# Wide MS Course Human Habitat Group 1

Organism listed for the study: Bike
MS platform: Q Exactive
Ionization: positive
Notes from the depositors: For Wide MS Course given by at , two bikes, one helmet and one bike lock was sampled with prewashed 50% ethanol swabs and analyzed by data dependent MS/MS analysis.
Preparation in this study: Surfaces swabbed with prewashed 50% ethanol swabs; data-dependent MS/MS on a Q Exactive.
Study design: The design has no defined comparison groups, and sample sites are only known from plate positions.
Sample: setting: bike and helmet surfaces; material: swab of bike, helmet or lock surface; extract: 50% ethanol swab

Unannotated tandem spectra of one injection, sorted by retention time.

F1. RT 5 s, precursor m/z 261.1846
Peak m/z	261.185	149.025	205.126	163.112	135.871	160.114
INTENSITY	100	18	8	5	4	4

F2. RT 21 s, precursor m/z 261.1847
Peak m/z	261.185	149.025	205.125	116.054	132.868
INTENSITY	100	23	21	8	5

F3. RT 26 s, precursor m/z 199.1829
Peak m/z	199.181	100.077	169.049	95.051	135.082	111.118	83.087	81.071	114.056	141.056
INTENSITY	100	74	58	40	32	31	31	29	27	27

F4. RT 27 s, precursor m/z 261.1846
Peak m/z	261.184	149.025	205.125	137.061	193.176	131.866	116.933
INTENSITY	100	24	9	5	4	4	4

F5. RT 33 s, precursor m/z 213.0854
Peak m/z	153.052	116.071	83.022	154.056	152.107	173.012	195.079	191.025	131.995
INTENSITY	100	14	12	8	5	5	4	4	3

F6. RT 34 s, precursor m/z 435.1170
Peak m/z	245.022	227.011	149.025	246.024	228.013	287.043	184.992	247.027	267.136	112.077
INTENSITY	100	93	18	13	11	11	9	7	6	5

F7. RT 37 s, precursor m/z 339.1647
Peak m/z	339.169	224.126	279.131	207.102	120.083	136.077	280.139	110.073	148.063	261.135
INTENSITY	100	30	29	9	7	6	5	5	5	5

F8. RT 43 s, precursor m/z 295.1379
Peak m/z	295.138	234.121	235.109	252.132	123.046	194.129	250.112	97.066	134.098	84.082
INTENSITY	100	30	13	8	5	5	5	4	4	4

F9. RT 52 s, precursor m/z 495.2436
Peak m/z	267.131	251.100	268.134	167.073	267.076	267.088
INTENSITY	100	28	13	12	4	4

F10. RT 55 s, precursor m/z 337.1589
Peak m/z	206.092	234.121	337.159	191.029	235.125	249.060	207.096	293.049	183.013	150.066
INTENSITY	100	57	39	13	9	9	8	7	6	5

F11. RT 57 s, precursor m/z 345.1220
Peak m/z	203.023	345.122	221.033	327.111	185.012	204.026	328.115	285.042	217.074	241.052
INTENSITY	100	50	44	36	27	8	7	7	6	5

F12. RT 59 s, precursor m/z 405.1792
Peak m/z	245.070	217.075	199.064	227.059	246.073	263.080	359.174	341.163	235.085	218.078
INTENSITY	100	54	36	18	13	12	10	9	7	6

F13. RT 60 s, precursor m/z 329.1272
Peak m/z	217.075	187.028	205.039	199.064	329.127	311.123	313.132	125.096	169.020	116.072
INTENSITY	100	85	68	56	55	53	31	22	14	14

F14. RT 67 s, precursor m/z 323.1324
Peak m/z	323.133	263.100	208.097	165.064	187.029	114.092	205.041	208.076	251.103	85.030
INTENSITY	100	33	29	17	6	6	5	4	4	4

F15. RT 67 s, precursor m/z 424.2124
Peak m/z	216.058	311.127	188.071	234.068	198.047	216.035	120.082	217.059	84.961	136.077
INTENSITY	100	38	24	22	14	7	7	5	4	4

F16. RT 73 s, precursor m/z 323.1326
Peak m/z	323.133	263.100	208.097	165.064	280.180	122.059	234.076	87.045	208.076	86.061
INTENSITY	100	31	24	18	12	9	8	7	6	5

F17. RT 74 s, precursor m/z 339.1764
Peak m/z	279.143	219.110	181.086	339.177	280.150	156.079	110.073	220.115
INTENSITY	100	39	33	18	15	14	11	4

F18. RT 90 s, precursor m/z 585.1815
Peak m/z	139.041	291.086	123.046	165.057	147.046	292.095	140.045	207.069	124.050	383.139
INTENSITY	100	50	43	20	10	10	8	5	4	4

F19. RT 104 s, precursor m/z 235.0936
Peak m/z	177.089	95.050	201.115	195.090	218.157	97.066	81.071	107.087	87.045	157.088
INTENSITY	100	27	27	19	16	16	15	15	14	14

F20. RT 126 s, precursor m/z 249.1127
Peak m/z	159.080	187.075	189.091	131.086	204.078	231.101	161.096	129.070	171.080	99.045
INTENSITY	100	83	60	52	46	38	37	31	25	22

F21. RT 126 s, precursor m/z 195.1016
Peak m/z	135.080	195.104	137.096	149.096	93.070	107.086	109.065	177.091	153.091	95.050
INTENSITY	100	82	47	43	42	41	39	35	33	30

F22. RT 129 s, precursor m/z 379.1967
Peak m/z	379.195	321.178	336.189	319.169	246.139	337.192	318.179	362.168	320.166	247.138
INTENSITY	100	23	13	9	4	3	3	2	2	2

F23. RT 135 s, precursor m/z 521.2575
Peak m/z	521.257	211.096	212.100	85.029	181.049
INTENSITY	100	30	2	1	1

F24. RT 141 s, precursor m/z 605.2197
Peak m/z	605.220	445.183	397.126	249.116	189.052	590.195	86.098	181.052	89.061	167.073
INTENSITY	100	2	2	1	1	1	1	1	1	1

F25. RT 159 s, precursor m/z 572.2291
Peak m/z	181.049	167.070	182.053	193.086	199.060	325.091	163.075	405.191	343.102	151.039
INTENSITY	100	29	12	9	8	6	6	6	5	4

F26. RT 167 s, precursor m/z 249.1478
Peak m/z	249.151	189.127	191.106	133.101	159.080	123.081	109.065	93.070	187.075	131.086
INTENSITY	100	33	32	32	31	29	29	28	27	27

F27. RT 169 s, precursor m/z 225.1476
Peak m/z	207.138	225.146	99.044	167.107	149.096	137.096	123.081	109.101	107.086	121.101
INTENSITY	100	65	42	32	30	29	26	25	22	22

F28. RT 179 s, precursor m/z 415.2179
Peak m/z	233.078	167.070	234.082	181.049	173.060	387.144	205.131
INTENSITY	100	25	14	7	5	4	4

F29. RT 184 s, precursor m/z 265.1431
Peak m/z	265.142	99.044	249.116	249.152	107.087	109.065	95.050	119.086	123.081	161.096
INTENSITY	100	50	39	39	35	34	33	29	29	28

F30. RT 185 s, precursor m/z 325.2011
Peak m/z	99.044	125.096	109.065	325.204	107.087	123.081	93.070	127.077	95.050	135.080
INTENSITY	100	75	72	69	68	62	55	55	48	42

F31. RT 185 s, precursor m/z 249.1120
Peak m/z	249.116	159.080	131.086	187.075	191.106	123.081	85.065	99.044	145.101	189.091
INTENSITY	100	23	20	17	13	12	12	12	12	12

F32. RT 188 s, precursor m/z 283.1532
Peak m/z	163.112	107.049	227.128	99.044	265.143	135.117	93.070	95.086	145.101	107.086
INTENSITY	100	90	90	81	58	58	53	51	50	47

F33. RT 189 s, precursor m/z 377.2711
Peak m/z	109.066	107.087	151.039	99.044	125.096	93.071	95.086	133.103	179.070	327.122
INTENSITY	100	92	92	92	81	80	79	71	71	68

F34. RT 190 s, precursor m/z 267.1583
Peak m/z	267.161	183.101	151.075	123.081	152.083	233.153	166.062	99.044	209.117	249.148
INTENSITY	100	55	43	41	39	33	32	29	28	28

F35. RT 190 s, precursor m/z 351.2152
Peak m/z	351.220	293.172	99.044	114.092	109.065	125.096	333.211	93.070	107.086	149.096
INTENSITY	100	9	8	7	7	6	6	5	5	5

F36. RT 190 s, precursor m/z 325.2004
Peak m/z	325.204	99.044	251.162	137.060	123.081	125.096	109.065	107.086	163.075	93.070
INTENSITY	100	90	88	83	69	62	59	58	57	56

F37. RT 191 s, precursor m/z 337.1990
Peak m/z	337.198	99.044	109.066	95.050	125.096	123.081	111.081	95.086	149.096	319.195
INTENSITY	100	9	8	7	6	6	6	6	6	5

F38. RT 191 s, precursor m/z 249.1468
Peak m/z	249.150	99.044	93.070	133.101	109.065	85.065	123.081	107.086	105.070	125.096
INTENSITY	100	22	21	21	18	18	16	15	14	14

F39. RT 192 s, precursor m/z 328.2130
Peak m/z	99.044	95.086	123.081	137.060	125.096	109.065	107.086	127.075	81.070	93.070
INTENSITY	100	81	79	77	72	71	65	63	61	58

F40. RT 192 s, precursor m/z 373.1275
Peak m/z	373.127	99.044	137.060	295.096	251.070	125.096	311.227	107.086	291.195	109.065
INTENSITY	100	35	33	29	24	24	24	23	22	21

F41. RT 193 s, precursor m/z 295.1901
Peak m/z	99.044	125.096	209.117	109.066	111.081	237.091	107.087	153.091	167.107	123.081
INTENSITY	100	96	95	93	88	87	87	86	82	75

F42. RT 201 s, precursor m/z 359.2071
Peak m/z	143.070	83.086	99.044	125.096	279.195	181.049	111.081	109.065	97.102	107.086
INTENSITY	100	97	93	88	84	83	76	67	59	57

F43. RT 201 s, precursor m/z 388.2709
Peak m/z	181.049	125.096	99.044	137.060	143.106	107.086	167.072	291.195	109.065	177.055
INTENSITY	100	99	89	85	80	72	72	69	61	59

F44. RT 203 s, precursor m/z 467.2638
Peak m/z	467.260	449.252	351.183	99.044	125.098	251.125	123.081	265.145	409.219	165.093
INTENSITY	100	12	11	11	10	9	9	8	8	8

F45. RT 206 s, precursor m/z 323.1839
Peak m/z	323.182	107.086	99.045	135.080	264.232	159.119	161.132	93.070	123.081	105.070
INTENSITY	100	33	32	31	29	28	27	27	26	25

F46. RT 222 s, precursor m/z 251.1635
Peak m/z	93.070	251.163	133.101	175.112	151.112	107.086	169.122	85.065	123.081	81.070
INTENSITY	100	99	91	65	54	54	54	53	51	50

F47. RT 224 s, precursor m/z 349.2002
Peak m/z	349.198	99.044	125.096	333.211	107.086	149.096	93.070	315.201	123.081	109.065
INTENSITY	100	7	7	6	4	4	4	3	3	3

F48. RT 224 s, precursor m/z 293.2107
Peak m/z	107.086	99.044	95.086	109.066	123.082	125.096	93.070	99.081	149.098	121.101
INTENSITY	100	88	88	73	73	70	68	67	65	64

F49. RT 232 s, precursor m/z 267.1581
Peak m/z	267.156	107.086	93.070	95.086	81.070	249.148	123.081	99.044	209.117	121.101
INTENSITY	100	19	18	17	16	14	14	13	13	13

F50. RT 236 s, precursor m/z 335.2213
Peak m/z	335.225	107.086	99.044	93.070	147.117	95.086	125.096	119.087	81.070	123.082
INTENSITY	100	27	24	24	20	20	18	17	17	17

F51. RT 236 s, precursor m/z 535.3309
Peak m/z	535.328	137.060	309.167	125.096	419.243	335.182	517.318	107.086	477.286	251.125
INTENSITY	100	7	6	5	5	5	5	5	4	4

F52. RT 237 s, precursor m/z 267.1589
Peak m/z	267.157	249.149	95.086	99.044	209.118	81.070	121.101	93.070	107.086	231.138
INTENSITY	100	43	43	43	43	40	38	37	36	36

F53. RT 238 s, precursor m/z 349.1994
Peak m/z	349.204	99.044	107.086	109.065	93.070	95.086	81.070	133.101	123.081	119.086
INTENSITY	100	32	30	26	25	23	20	20	20	19

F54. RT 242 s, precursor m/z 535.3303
Peak m/z	535.328	137.060	125.096	335.183	517.319	107.086	309.167	123.080	109.065	477.284
INTENSITY	100	7	7	6	5	5	5	5	5	5

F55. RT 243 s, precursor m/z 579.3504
Peak m/z	579.352	125.098	463.265	167.073	437.251	107.086	95.086	149.096	109.065	123.081
INTENSITY	100	11	11	8	7	7	7	7	7	7

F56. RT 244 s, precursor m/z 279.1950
Peak m/z	279.199	105.070	107.086	95.086	109.065	81.071	91.055	93.070	133.101	123.081
INTENSITY	100	64	60	59	58	54	52	48	46	43

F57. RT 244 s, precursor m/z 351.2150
Peak m/z	351.214	107.086	95.087	93.070	99.044	123.081	121.101	81.071	125.096	109.065
INTENSITY	100	12	11	11	11	10	9	8	8	8

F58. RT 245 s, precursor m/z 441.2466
Peak m/z	441.247	352.130	125.096	107.086	133.103	97.103	209.115	99.045	339.142	95.086
INTENSITY	100	52	51	47	43	40	37	36	34	34

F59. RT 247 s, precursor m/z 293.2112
Peak m/z	151.112	95.050	107.086	95.086	93.070	109.101	81.070	149.096	275.205	123.081
INTENSITY	100	76	60	58	54	46	45	44	44	41

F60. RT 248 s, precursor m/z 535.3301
Peak m/z	535.327	125.096	477.282	335.182	107.086	393.226	419.243	95.086	227.126	309.167
INTENSITY	100	8	8	7	7	6	6	6	6	6

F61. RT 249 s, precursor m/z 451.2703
Peak m/z	451.271	125.096	351.214	227.128	107.086	109.101	95.086	93.070	99.044	123.081
INTENSITY	100	23	18	17	17	15	15	15	14	14

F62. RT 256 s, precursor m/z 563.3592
Peak m/z	563.361	227.132	125.098	107.087	213.116	97.103	93.072	383.215	99.046	189.115
INTENSITY	100	19	19	13	13	10	10	9	9	8

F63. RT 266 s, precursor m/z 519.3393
Peak m/z	519.334	125.096	461.292	107.086	95.086	93.070	81.070	109.065	109.101	123.081
INTENSITY	100	9	8	7	7	6	6	6	5	5

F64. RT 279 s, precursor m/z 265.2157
Peak m/z	95.086	81.070	107.086	229.195	109.101	93.070	121.103	123.118	247.206	161.132
INTENSITY	100	88	86	71	70	56	52	51	49	48

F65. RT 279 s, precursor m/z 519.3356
Peak m/z	519.336	125.096	107.086	95.086	93.070	403.248	109.102	81.070	461.291	119.086
INTENSITY	100	15	12	11	10	10	9	9	9	8

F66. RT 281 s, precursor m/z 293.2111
Peak m/z	151.112	95.086	81.070	107.086	93.070	275.205	121.101	163.112	133.101	119.086
INTENSITY	100	90	76	74	68	67	65	61	60	57

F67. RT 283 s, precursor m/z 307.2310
Peak m/z	291.200	81.070	95.086	107.086	93.070	109.101	147.117	133.103	105.071	229.195
INTENSITY	100	97	88	83	81	80	71	60	58	55

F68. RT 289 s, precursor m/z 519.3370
Peak m/z	519.333	95.086	125.096	107.086	81.070	109.101	93.070	97.102	109.065	121.101
INTENSITY	100	13	12	11	10	9	9	7	7	7

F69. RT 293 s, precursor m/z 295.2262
Peak m/z	133.065	95.086	81.070	277.221	121.101	109.101	107.086	93.070	151.112	279.236
INTENSITY	100	80	76	70	61	54	52	51	44	41

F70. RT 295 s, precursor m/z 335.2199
Peak m/z	335.219	95.086	81.070	107.086	93.071	109.102	121.101	123.081	125.096	119.086
INTENSITY	100	9	9	8	7	7	6	5	5	5

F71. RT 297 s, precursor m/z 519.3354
Peak m/z	519.332	125.096	107.086	109.101	95.086	81.070	93.070	121.101	133.101	184.073
INTENSITY	100	10	10	10	9	9	8	8	7	6

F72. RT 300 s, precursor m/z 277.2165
Peak m/z	277.221	95.086	81.070	93.070	107.086	121.101	135.117	105.070	109.101	119.086
INTENSITY	100	85	79	71	67	58	48	48	43	42

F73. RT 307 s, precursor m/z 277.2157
Peak m/z	93.070	135.117	121.101	107.086	95.086	81.070	109.101	79.055	133.101	149.132
INTENSITY	100	86	85	85	83	75	57	54	47	45

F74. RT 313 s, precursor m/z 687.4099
Peak m/z	107.086	95.086	109.102	255.138	125.096	81.070	121.101	93.070	89.060	119.086
INTENSITY	100	89	73	71	65	65	63	59	58	52

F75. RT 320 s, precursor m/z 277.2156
Peak m/z	81.070	95.086	93.070	107.086	121.101	151.112	109.102	149.023	135.117	235.169
INTENSITY	100	92	89	74	63	59	54	53	51	49

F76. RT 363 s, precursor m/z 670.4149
Peak m/z	545.402	546.405	590.431	589.428	547.408	89.060	591.435
INTENSITY	100	35	16	13	5	4	4

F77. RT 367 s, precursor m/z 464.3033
Peak m/z	339.287	340.290	383.313	384.316	89.060	339.231	341.298
INTENSITY	100	26	11	10	4	3	3

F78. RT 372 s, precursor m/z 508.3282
Peak m/z	383.313	384.316	427.339	428.342	429.345	89.060
INTENSITY	100	28	24	22	5	4

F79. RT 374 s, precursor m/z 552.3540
Peak m/z	427.339	428.343	471.365	472.369	89.060	473.373	429.344	133.086
INTENSITY	100	29	19	19	6	5	4	3

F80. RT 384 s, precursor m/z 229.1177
Peak m/z	188.108	147.068	187.098	149.083	188.094	148.089	189.114	147.081	110.072	106.040
INTENSITY	100	50	45	22	21	20	20	19	19	15

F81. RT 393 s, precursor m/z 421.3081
Peak m/z	421.310	365.247	366.251	89.061	309.190	180.992	195.125	133.087	91.926	97.102
INTENSITY	100	18	6	5	4	3	2	2	1	1

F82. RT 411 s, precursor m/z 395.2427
Peak m/z	395.241	349.234	303.235	350.242	112.088	89.061	91.923	87.093	84.928
INTENSITY	100	43	13	7	5	5	4	3	3

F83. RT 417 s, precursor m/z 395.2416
Peak m/z	395.241	349.235	303.235	350.243	349.196	85.077	206.118	112.088	174.991	91.923
INTENSITY	100	30	11	6	5	5	4	4	3	3

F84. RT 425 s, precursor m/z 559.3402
Peak m/z	279.027	222.964	335.090	280.030	204.957	128.925	95.050	127.021	223.968	281.028
INTENSITY	100	79	14	13	12	9	9	7	6	6

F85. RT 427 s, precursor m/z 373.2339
Peak m/z	327.227	90.977	328.236	240.083	349.275	298.084	118.959
INTENSITY	100	61	29	6	6	5	5

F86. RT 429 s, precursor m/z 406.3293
Peak m/z	406.329	360.322	361.333	89.061	235.131	91.925	365.991	93.868	400.058	85.077
INTENSITY	100	77	22	8	7	7	7	6	6	6

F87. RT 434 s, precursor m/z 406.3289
Peak m/z	360.324	361.332	89.061	85.029	95.055	310.999
INTENSITY	100	30	8	8	7	6

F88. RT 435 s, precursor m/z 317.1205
Peak m/z	317.120	80.949	82.946	90.978	112.088	149.062	175.100	110.072	91.927	179.110
INTENSITY	100	19	8	4	4	3	3	2	2	2

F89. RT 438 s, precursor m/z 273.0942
Peak m/z	273.094	165.008	174.011	124.088	150.104	147.000	232.072	176.009	230.142	148.088
INTENSITY	100	11	9	8	7	6	3	3	3	3

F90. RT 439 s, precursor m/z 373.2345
Peak m/z	327.227	90.977	328.237	373.238	91.926	218.871
INTENSITY	100	55	19	17	3	3

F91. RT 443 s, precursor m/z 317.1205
Peak m/z	317.121	80.948	82.946	90.978	112.088	110.073	150.103	287.124	124.089	150.064
INTENSITY	100	25	12	11	2	2	2	2	2	2

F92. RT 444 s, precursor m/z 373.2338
Peak m/z	327.227	90.977	328.230	373.237
INTENSITY	100	68	25	22

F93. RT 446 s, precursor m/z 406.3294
Peak m/z	360.324	361.333	356.069
INTENSITY	100	30	8

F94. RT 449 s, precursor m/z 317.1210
Peak m/z	317.120	80.948	90.978	82.946	112.088	150.104	150.065	282.978	118.978	121.103
INTENSITY	100	23	8	8	3	2	2	2	2	2

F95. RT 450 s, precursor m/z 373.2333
Peak m/z	327.227	90.977	328.236	373.238	337.797
INTENSITY	100	71	28	24	3

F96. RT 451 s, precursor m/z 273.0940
Peak m/z	273.094	150.105	165.011	124.088	174.010	136.087	189.115	110.073	149.084	109.077
INTENSITY	100	10	7	6	5	5	3	3	3	3

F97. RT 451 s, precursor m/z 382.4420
Peak m/z	382.441	315.196	338.348	343.227	336.899	308.906	95.086	321.318	97.102	86.924
INTENSITY	100	14	12	11	8	4	3	3	3	3

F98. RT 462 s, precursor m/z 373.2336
Peak m/z	327.227	90.977	373.237	328.236	327.192
INTENSITY	100	86	27	23	5

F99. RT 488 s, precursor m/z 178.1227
Peak m/z	178.126	119.051	155.977	172.953	91.056	147.046	131.976	161.062	132.961	113.965
INTENSITY	100	52	25	17	16	16	9	7	7	5

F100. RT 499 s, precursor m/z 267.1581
Peak m/z	244.886	216.891	267.157	234.905	99.045	220.907	249.151	209.119	95.087	245.889
INTENSITY	100	60	38	38	14	9	7	7	6	6

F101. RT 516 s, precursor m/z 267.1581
Peak m/z	244.886	216.891	267.161	234.905	209.119	99.045	245.889	220.909	84.961	243.892
INTENSITY	100	72	57	41	19	18	11	9	7	7

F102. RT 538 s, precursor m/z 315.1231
Peak m/z	149.060	105.035	150.063
INTENSITY	100	21	12
